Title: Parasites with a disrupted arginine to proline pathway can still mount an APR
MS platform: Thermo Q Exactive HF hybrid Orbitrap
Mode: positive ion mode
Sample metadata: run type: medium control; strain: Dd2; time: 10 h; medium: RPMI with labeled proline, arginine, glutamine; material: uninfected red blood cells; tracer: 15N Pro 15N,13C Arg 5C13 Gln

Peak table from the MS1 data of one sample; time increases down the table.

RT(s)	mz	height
337	205.068	7.7e5
337	722.511	6.3e5
337	794.568	1.0e6
337	74.096	8.3e5
337	344.227	7.6e5
337	796.584	6.6e5
337	793.556	5.9e5
337	767.540	3.3e6
337	267.155	5.9e5
338	138.055	2.6e6
338	222.097	1.1e6
338	126.055	5.9e5
338	183.086	5.1e5
338	205.068	1.2e6
338	168.065	1.1e6
338	144.065	4.1e5
338	186.076	3.6e6
338	198.185	3.4e6
338	244.079	3.0e6
338	730.574	1.9e6
338	728.558	1.8e6
338	755.577	8.2e5
339	100.076	2.6e6
339	118.065	6.9e5
339	196.170	2.4e6
339	726.542	1.9e6
339	158.027	1.7e6
339	82.279	4.6e5
339	216.085	1.0e6
340	738.506	6.2e5
341	198.185	3.4e6
341	702.542	3.2e6
341	100.076	2.6e6
341	136.062	1.2e6
341	700.526	1.1e6
341	244.079	2.8e6
341	746.569	2.9e6
341	100.076	2.5e6
342	205.068	2.3e6
342	195.088	6.4e5
342	196.170	2.6e6
343	198.185	3.3e6
343	244.079	2.6e6
343	186.076	5.2e5
344	79.836	6.2e5
344	714.506	8.1e5
344	118.065	6.4e5
344	79.837	4.6e5
345	124.087	2.6e6
345	100.076	2.6e6
345	102.128	4.4e5
345	196.170	2.5e6
345	690.506	7.5e5
345	198.185	3.6e6
345	195.088	6.1e5
346	158.027	1.5e6
346	244.079	1.9e6
346	692.522	5.0e5
347	368.424	3.2e6
347	124.087	2.9e6
347	196.170	2.7e6
347	74.096	1.1e6
347	195.088	7.4e5
347	102.128	5.2e5
348	158.027	1.7e6
348	118.065	6.6e5
348	216.085	1.0e6
348	102.128	5.0e5
348	186.222	4.2e5
348	74.096	1.1e6
348	196.170	2.8e6
349	195.088	7.4e5
349	100.076	2.9e6
349	256.300	4.2e5
350	788.542	2.4e6
350	244.079	1.5e6
350	263.073	1.1e6
350	615.179	1.0e6
350	790.559	7.4e5
350	196.170	3.0e6
350	100.076	2.8e6
350	158.027	1.7e6
350	200.237	4.3e5
350	141.000	6.9e5
351	74.096	1.1e6
351	118.065	6.9e5
351	141.000	6.1e5
351	200.237	9.1e5
352	242.284	3.0e6
352	195.088	8.2e5
352	340.393	6.2e5
352	328.320	4.7e5
352	244.079	1.5e6
352	216.085	9.9e5
352	102.128	6.2e5
353	200.237	9.0e5
353	124.087	2.9e6
353	244.263	2.2e6
353	204.087	1.3e6
353	196.170	3.2e6
353	100.076	3.0e6
353	258.279	2.0e6
353	195.088	8.5e5
353	172.133	8.5e5
353	330.336	7.8e5
353	348.289	7.7e5
353	376.357	1.2e6
353	388.253	8.5e5
353	228.268	8.3e5
353	314.305	4.4e5
354	158.027	1.6e6
355	141.000	5.6e5
355	216.085	9.6e5
355	118.065	6.6e5
356	312.362	1.0e6
356	172.133	9.7e5
356	330.300	6.5e5
356	304.284	6.2e5
356	102.128	5.8e5
357	300.325	9.2e5
357	124.087	2.5e6
357	158.027	1.6e6
357	216.085	9.9e5
357	141.000	5.9e5
357	118.065	6.6e5
357	636.423	4.0e5
358	196.170	3.2e6
358	124.087	2.6e6
358	202.217	6.9e5
358	217.154	4.8e5
358	130.159	2.0e6
358	230.248	1.8e6
358	195.088	8.8e5
358	231.170	7.3e5
358	102.128	6.1e5
358	430.388	4.6e5
359	196.170	2.9e6
359	334.273	2.0e6
359	202.217	8.5e5
359	118.065	6.8e5
359	634.407	5.2e5
359	230.248	2.2e6
360	100.076	3.1e6
360	182.190	5.0e5
360	124.087	2.5e6
360	272.294	1.2e6
360	284.331	1.0e6
360	141.000	6.5e5
360	370.367	4.1e5
360	217.154	1.7e6
360	216.085	1.0e6
361	158.027	1.7e6
361	74.096	1.3e6
361	368.352	6.4e5
361	608.392	1.4e6
361	158.027	1.4e6
361	102.128	5.9e5
362	199.189	6.4e5
362	196.170	3.2e6
362	402.357	4.7e5
362	118.065	6.7e5
363	244.263	1.4e6
363	141.000	6.5e5
363	158.027	1.7e6
363	216.085	1.0e6
363	186.218	4.2e5
364	124.087	2.3e6
364	594.376	4.1e5
365	196.170	3.1e6
365	195.088	8.2e5
365	342.336	7.8e5
365	580.300	6.7e5
365	102.128	6.1e5
365	360.289	1.2e6
365	74.096	1.2e6
365	203.139	1.1e6
366	124.087	2.4e6
367	187.144	5.6e5
367	197.173	4.5e5
367	532.293	9.5e5
367	158.027	1.7e6
367	141.000	6.3e5
367	102.128	5.7e5
368	552.270	1.7e6
368	203.139	2.0e6
368	246.094	8.5e5
368	432.280	5.6e5
369	216.085	9.8e5
369	187.225	2.3e6
369	528.272	6.4e5
370	100.076	3.1e6
370	216.085	1.0e6
370	226.159	6.2e5
371	506.287	1.2e6
371	482.287	1.0e6
371	580.360	4.2e5
372	158.027	1.7e6
372	195.088	8.1e5
372	124.087	2.2e6
373	100.076	3.1e6
373	195.088	8.2e5
373	278.092	6.9e5
374	332.258	1.7e6
374	203.139	1.3e6
374	102.128	6.4e5
374	362.268	4.8e5
374	141.000	6.1e5
374	118.065	6.3e5
375	362.305	1.7e6
375	102.128	6.3e5
375	144.982	2.5e6
375	552.330	5.2e5
375	194.116	4.4e5
375	100.076	2.9e6
376	102.128	6.5e5
376	100.076	3.1e6
376	124.087	2.1e6
376	363.308	4.3e5
376	144.982	3.2e6
377	118.065	6.0e5
377	158.027	1.5e6
377	216.085	9.1e5
377	195.088	8.1e5
377	187.144	4.4e5
378	130.159	2.9e6
378	74.096	1.4e6
378	263.073	5.6e5
378	102.128	7.5e5
378	127.073	6.6e5
379	624.350	5.2e5
379	100.076	3.1e6
379	126.022	4.6e5
379	196.170	3.1e6
379	130.159	2.5e6
379	235.180	1.4e6
379	530.324	7.5e5
379	152.071	4.3e5
379	195.088	7.6e5
380	144.982	1.8e6
380	141.000	5.8e5
381	152.071	7.7e5
381	118.065	6.5e5
381	100.076	2.9e6
381	124.087	2.0e6
381	348.253	8.7e5
381	272.258	4.2e5
382	124.087	2.0e6
382	195.088	8.1e5
382	502.292	2.0e6
382	171.084	1.3e6
383	165.113	4.6e5
383	130.159	1.9e6
383	102.128	8.7e5
383	158.027	1.1e6
383	152.071	8.0e5
383	480.308	6.8e5
383	364.284	5.2e5
383	124.087	2.1e6
384	236.114	8.5e5
384	195.088	8.0e5
384	199.189	5.8e5
384	196.170	3.0e6
384	100.076	3.0e6
384	334.273	2.4e6
384	171.084	1.4e6
384	364.320	1.3e6
384	102.128	8.9e5
385	130.159	1.8e6
385	152.071	6.8e5
385	265.089	5.9e5
385	365.105	4.6e5
385	195.088	7.7e5
386	124.087	2.1e6
386	100.076	3.1e6
386	196.170	3.1e6
387	141.000	6.1e5
388	158.027	1.7e6
388	216.085	1.0e6
388	231.116	5.8e5
388	196.170	3.1e6
388	130.159	1.6e6
388	74.096	1.5e6
388	165.113	1.2e6
388	334.237	9.8e5
388	102.128	9.3e5
388	152.070	5.4e5
388	101.071	4.2e5
388	144.982	1.3e6
389	187.225	1.6e6
389	172.133	4.5e5
389	74.096	1.6e6
389	246.206	4.2e5
389	124.087	2.3e6
389	101.071	4.7e5
389	322.237	4.4e5
390	156.138	7.8e5
390	141.000	5.8e5
391	100.076	3.0e6
391	130.159	1.3e6
391	248.200	9.5e5
391	195.088	7.9e5
391	194.115	6.1e5
391	144.982	1.2e6
391	350.268	1.1e6
392	156.138	1.2e6
393	124.087	3.2e6
393	171.149	1.4e6
393	320.221	9.2e5
393	385.378	5.3e5
393	376.284	4.5e5
394	124.087	3.5e6
394	196.170	2.9e6
394	165.113	1.4e6
394	143.118	1.3e6
394	158.027	1.2e6
394	100.112	4.2e5
394	336.253	1.1e6
395	265.199	2.2e6
395	144.982	1.1e6
395	74.096	1.6e6
395	171.149	1.5e6
395	141.000	5.2e5
396	100.076	3.0e6
396	158.027	1.3e6
396	101.071	9.6e5
397	170.081	2.7e6
397	130.159	1.0e6
397	156.138	8.3e5
397	74.096	1.8e6
397	143.118	1.4e6
397	101.071	1.1e6
397	100.112	6.2e5
397	336.289	1.0e6
398	158.027	1.6e6
398	141.000	5.5e5
398	196.170	2.7e6
398	101.071	1.2e6
398	172.133	6.4e5
399	790.573	6.0e5
399	793.592	6.4e5
399	780.589	4.9e5
400	158.027	1.2e6
400	100.076	2.3e6
401	794.604	2.8e6
401	792.589	1.1e6
401	184.073	9.7e5
401	764.557	5.8e5
401	778.573	5.1e5
401	158.027	9.9e5
401	188.070	1.7e6
401	102.128	1.1e6
401	140.143	7.6e5
401	796.620	2.1e6
401	772.620	1.4e6
401	770.604	1.2e6
401	796.585	1.0e6
401	752.557	7.9e5
402	198.185	3.2e6
402	196.170	2.2e6
402	86.950	1.3e6
402	101.071	8.3e5
402	118.065	5.0e5
402	206.100	9.8e5
402	87.062	8.1e5
403	86.950	1.7e6
403	86.951	9.5e5
403	758.604	9.4e5
403	87.398	6.1e5
403	195.640	4.6e5
403	780.552	3.3e6
403	124.087	2.9e6
403	140.143	9.0e5
403	87.063	6.1e5
403	442.388	5.4e5
403	102.128	9.8e5
403	189.074	8.6e5
404	114.066	1.9e6
404	87.398	1.8e6
404	158.027	1.2e6
404	87.510	9.6e5
404	87.622	7.9e5
404	87.174	7.8e5
404	196.648	4.8e5
405	74.096	7.2e5
405	124.087	2.4e6
405	87.399	1.8e6
405	87.399	9.9e5
405	740.558	8.6e5
405	771.608	6.3e5
406	774.599	3.2e6
406	772.583	3.1e6
406	774.634	6.8e5
406	107.092	4.4e5
406	716.558	1.5e6
406	728.558	1.3e6
406	726.542	5.3e5
406	84.508	1.6e6
406	84.284	3.4e6
406	84.508	3.4e6
406	84.619	1.7e6
